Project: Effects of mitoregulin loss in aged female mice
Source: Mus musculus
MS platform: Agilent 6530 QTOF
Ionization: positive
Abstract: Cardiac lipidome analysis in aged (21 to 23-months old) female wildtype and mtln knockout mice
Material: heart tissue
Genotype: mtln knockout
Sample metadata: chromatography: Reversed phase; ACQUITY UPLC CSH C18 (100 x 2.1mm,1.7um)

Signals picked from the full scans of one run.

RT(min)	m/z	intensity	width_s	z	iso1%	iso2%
1.81	660.488	9.7e3	13	1	37	-
1.81	682.952	3.0e3	57	-	-	-
1.81	526.024	2.9e3	41	-	-	-
1.82	572.437	1.4e4	13	1	36	-
1.82	761.402	3.3e3	10	1	46	45
1.83	616.463	1.2e4	12	-	-	-
1.83	394.519	2.3e3	38	-	-	-
1.83	939.583	1.6e3	28	-	-	-
1.84	440.357	2.1e4	13	1	28	-
1.84	544.340	2.1e4	16	-	-	-
1.84	484.383	2.0e4	14	1	30	-
1.84	291.252	3.6e3	14	-	-	-
1.84	441.286	2.7e3	25	-	-	-
1.84	669.434	2.2e3	48	-	-	-
1.84	683.443	1.9e3	30	-	-	-
1.86	396.327	2.3e4	11	1	25	-
1.86	528.411	1.7e4	12	1	30	-
1.86	352.307	1.0e4	14	1	24	-
1.86	540.699	9.2e3	56	-	-	-
1.86	335.278	5.3e3	13	-	-	-
1.86	626.724	3.9e3	28	-	-	-
1.86	296.258	3.9e3	10	-	-	-
1.87	465.778	7.3e3	9	1	50	-
1.87	682.451	6.9e3	72	-	-	-
1.87	626.055	5.5e3	33	3	109	-
1.87	308.279	3.7e3	12	1	32	-
1.87	313.144	2.9e3	9	-	-	-
1.87	470.042	2.6e3	31	-	-	-
1.87	546.343	2.5e3	18	-	-	-
1.87	938.580	2.3e3	32	-	-	-
1.88	540.031	1.8e4	54	-	-	-
1.88	581.380	6.7e3	17	-	-	-
1.88	930.545	4.2e3	9	1	59	54
1.88	384.344	3.4e3	6	-	-	-
1.88	291.193	2.7e3	22	2	31	-
1.88	240.154	1.7e3	5	-	-	-
1.89	310.183	6.4e3	9	2	34	-
1.89	345.241	5.4e3	16	3	57	-
1.89	593.384	2.1e3	59	-	-	-
1.90	309.183	1.5e4	9	2	36	-
1.90	809.541	6.5e3	54	2	88	-
1.90	466.283	3.9e3	9	1	47	-
1.90	469.794	2.4e3	31	-	-	-
1.90	939.081	2.2e3	28	1	41	-
1.90	627.058	1.7e3	24	-	-	-
1.91	357.234	1.5e4	9	3	63	-
1.91	1069.680	1.5e4	9	1	63	54
1.91	517.859	6.8e3	14	-	-	-
1.91	592.717	3.2e3	53	-	-	-
1.93	548.307	8.4e3	9	2	66	-
1.93	513.337	8.2e3	11	-	-	-
1.93	405.275	7.6e3	45	2	51	-
1.93	495.340	2.8e3	22	2	48	-
1.93	401.331	1.7e3	7	-	-	-
1.94	545.344	7.5e3	15	-	-	-
1.94	513.831	4.9e3	9	1	40	-
1.94	541.033	4.2e3	55	-	-	-
1.95	774.468	4.4e3	10	2	103	-
1.95	516.648	4.1e3	9	3	90	-
1.95	342.557	2.1e3	10	3	80	-
1.95	419.184	1.7e3	11	-	-	-
1.96	482.325	1.7e3	9	-	-	-
1.97	405.527	6.9e3	50	-	-	-
1.97	596.336	4.0e3	9	-	-	-
1.97	557.360	2.3e3	13	2	64	-
1.99	1038.646	8.6e3	8	1	60	24
2.00	519.829	2.3e4	10	1	26	-
2.00	279.159	2.0e4	9	1	17	-
2.00	205.084	1.2e4	11	-	-	-
2.00	301.142	1.1e4	9	1	18	-
2.00	149.023	1.1e4	9	-	-	-
2.00	472.342	4.4e3	9	-	-	-
2.00	473.354	1.9e3	7	-	-	-
2.01	224.128	2.3e4	152	-	-	-
2.01	564.035	3.0e3	29	-	-	-
2.02	563.366	5.4e3	27	3	105	-
2.02	542.328	3.9e3	17	1	32	-
2.02	554.291	3.3e3	7	1	36	-
2.02	676.424	2.2e3	10	2	68	-
2.02	317.124	1.9e3	5	-	-	-
2.02	423.028	1.9e3	26	-	-	-
2.03	866.557	1.4e4	29	-	-	-
2.03	433.783	9.0e3	27	-	-	-
2.03	868.061	3.1e3	31	-	-	-
2.03	844.544	2.2e3	24	2	94	-
2.03	527.365	1.8e3	33	-	-	-
2.04	597.376	7.3e3	68	2	64	-
2.04	531.321	3.6e3	56	-	-	-
2.06	456.802	2.1e3	6	-	-	-
2.07	300.288	3.2e3	10	1	29	-
2.08	369.200	6.4e3	9	-	-	-
2.08	555.377	2.2e3	65	-	-	-
2.08	196.127	2.0e3	217	-	-	-
2.08	422.778	1.7e3	21	-	-	-
2.09	448.342	2.0e4	9	1	31	6
2.09	867.058	1.5e4	28	2	53	-
2.09	434.034	9.3e3	26	2	32	-
2.09	386.326	7.6e3	10	1	31	-
2.10	569.674	7.3e3	11	3	100	-
2.10	854.005	5.5e3	23	2	112	-
2.10	806.583	3.5e3	14	1	48	-
2.10	564.367	1.7e3	22	-	-	-
2.12	225.132	3.5e3	148	-	-	-
2.12	319.185	3.1e3	9	-	-	-
2.12	412.314	2.3e3	9	-	-	-
2.12	485.366	1.7e3	11	-	-	-
2.13	554.706	2.6e3	76	-	-	-
2.13	797.501	1.9e3	26	-	-	-
2.13	200.165	1.8e3	12	-	-	-
2.14	718.531	1.0e4	12	1	37	12
2.14	762.556	6.6e3	13	1	39	14
2.14	745.991	6.1e3	13	2	105	-
2.14	398.587	1.9e3	19	-	-	-
2.15	497.664	6.4e3	13	3	87	-
2.15	546.356	4.3e3	18	1	45	-
2.16	630.478	1.6e4	12	1	38	-
2.16	674.505	1.3e4	12	1	39	12
2.17	586.453	2.1e4	11	1	33	10
2.17	639.386	7.1e3	11	2	75	-
2.17	392.313	4.3e3	26	-	-	-
2.17	555.040	2.6e3	53	-	-	-
2.17	277.175	2.0e3	13	-	-	-
2.19	542.426	2.3e4	13	1	32	-
2.19	468.370	2.4e3	10	-	-	-
2.19	440.348	2.0e3	9	-	-	-
2.19	399.261	1.9e3	13	-	-	-
2.20	370.329	4.5e3	19	-	-	-
2.20	442.292	3.5e3	25	-	-	-
2.21	393.319	2.8e3	18	-	-	-
2.21	394.324	2.4e3	11	-	-	-
2.22	349.294	7.5e3	13	1	30	-
2.22	335.132	2.4e3	14	-	-	-
2.23	366.321	1.5e4	15	1	23	10
2.23	305.268	6.2e3	13	1	20	-
2.23	283.176	3.5e3	58	-	-	-
2.25	322.294	4.8e3	12	1	25	-
2.25	308.293	2.9e3	14	1	32	-
2.26	522.793	3.9e3	8	2	63	-
2.26	348.288	3.2e3	16	-	-	-
2.27	186.058	1.3e4	141	-	-	-
2.27	240.152	1.9e3	30	-	-	-
2.29	564.298	4.5e3	8	-	-	-
2.31	412.343	1.1e4	11	1	26	-
2.31	484.319	3.1e3	29	-	-	-
2.32	499.641	2.2e3	8	3	81	-
2.32	187.060	2.0e3	144	-	-	-
2.33	500.317	2.2e3	9	-	-	-
2.33	748.957	2.1e3	12	2	100	-
2.34	471.380	7.2e3	9	1	29	-
2.34	351.247	1.9e3	39	-	-	-
2.35	493.361	3.1e3	10	-	-	-
2.35	487.389	2.7e3	12	-	-	-
2.35	688.482	2.6e3	3	1	51	-
2.35	104.133	2.1e3	63	-	-	-
2.35	395.278	1.8e3	6	-	-	-
2.36	625.315	7.5e3	8	1	40	19
2.36	465.405	4.9e3	10	1	34	-
2.36	632.415	4.3e3	7	1	48	-
2.36	487.385	2.9e3	14	-	-	-
2.38	324.290	6.4e3	16	-	-	-
2.38	631.396	2.5e3	13	-	-	-
2.38	686.467	2.3e3	6	1	45	-
2.38	456.293	2.0e3	15	-	-	-
2.39	674.490	5.9e3	9	1	43	-
2.39	346.271	3.2e3	26	-	-	-
2.39	991.674	2.0e3	4	1	52	-
2.39	686.463	1.7e3	7	1	61	-
2.40	534.299	5.8e3	5	-	-	-
2.40	104.107	2.8e3	10	-	-	-
2.40	586.312	2.1e3	9	-	-	-
2.40	480.335	1.7e3	9	2	71	-
2.41	502.340	5.8e3	7	-	-	-
2.41	458.335	2.4e3	7	-	-	-
2.41	325.291	1.9e3	18	-	-	-
2.41	898.609	1.7e3	9	-	-	-
2.42	366.327	8.3e3	5	-	-	-
2.42	450.358	7.9e3	9	1	30	-
2.42	485.360	2.2e3	16	-	-	-
2.42	855.580	1.8e3	7	-	-	-
2.44	327.337	2.9e3	9	-	-	-
2.44	733.441	1.7e3	15	2	68	-
2.45	810.554	7.9e3	11	1	42	11
2.45	602.371	3.1e3	7	1	48	-
2.45	630.727	1.7e3	33	3	107	-
2.45	394.269	1.7e3	26	-	-	-
2.46	766.531	9.9e3	9	1	43	20
2.46	522.662	7.3e3	10	-	-	-
2.46	391.497	4.9e3	10	2	50	-
2.46	1562.955	3.7e3	11	1	95	52
2.46	522.996	2.7e3	11	-	-	-
2.47	722.505	1.2e4	9	1	45	14
2.47	391.747	4.1e3	12	2	31	-
2.47	454.294	2.5e3	7	-	-	-
2.48	485.368	1.9e3	9	-	-	-
2.49	678.479	1.6e4	9	1	42	14
2.49	776.572	3.1e3	12	1	47	-
2.49	406.289	2.0e3	10	1	44	-
2.49	820.599	1.8e3	14	1	52	-
2.51	435.277	3.2e3	9	-	-	-
2.51	226.181	2.1e3	18	-	-	-
